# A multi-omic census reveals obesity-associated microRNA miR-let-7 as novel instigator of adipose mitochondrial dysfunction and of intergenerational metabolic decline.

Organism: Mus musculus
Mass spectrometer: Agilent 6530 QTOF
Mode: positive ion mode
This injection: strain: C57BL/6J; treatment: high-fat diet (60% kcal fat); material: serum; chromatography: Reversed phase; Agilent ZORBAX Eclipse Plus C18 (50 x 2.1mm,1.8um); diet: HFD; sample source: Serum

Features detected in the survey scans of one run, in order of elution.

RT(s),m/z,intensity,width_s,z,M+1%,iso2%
138,128.069,9.3e2,3,-,-,-
139,146.075,8.3e2,4,-,-,-
139,135.101,1.9e3,3,-,-,-
139,117.091,8.8e2,3,-,-,-
139,181.985,7.1e2,2,-,-,-
140,157.083,1.4e3,3,-,-,-
140,178.122,1.4e3,25,-,-,-
140,162.112,1.1e3,16,-,-,-
140,235.093,9.1e2,3,-,-,-
140,172.098,7.5e2,3,-,-,-
140,243.134,3.0e3,3,-,-,-
140,204.120,1.1e3,3,-,-,-
140,142.962,9.9e2,10,-,-,-
140,330.170,8.3e2,3,-,-,-
140,349.327,7.5e2,2,-,-,-
140,152.029,7.4e2,2,-,-,-
140,183.991,7.2e2,4,-,-,-
140,149.988,7.1e2,5,-,-,-
141,441.296,7.2e2,10,-,-,-
141,464.081,3.6e3,5,1,19,-
141,207.986,1.0e3,11,-,-,-
141,153.053,7.4e2,4,-,-,-
141,221.093,3.1e3,3,-,-,-
141,203.070,1.8e3,2,-,-,-
141,195.994,1.1e3,24,-,-,-
141,142.056,7.3e2,4,-,-,-
141,206.045,6.6e2,2,-,-,-
142,184.060,1.7e3,4,-,-,-
142,144.101,1.5e3,3,-,-,-
142,183.985,8.1e2,4,-,-,-
143,274.126,2.9e3,3,-,-,-
143,154.972,1.2e3,2,-,-,-
143,124.087,1.0e3,15,-,-,-
143,188.051,1.7e3,3,-,-,-
143,122.965,1.5e3,6,-,-,-
143,146.077,1.2e3,3,-,-,-
143,136.050,3.2e3,15,-,-,-
143,924.014,2.1e3,158,-,-,-
143,149.019,2.0e3,3,-,-,-
143,263.077,1.3e3,16,-,-,-
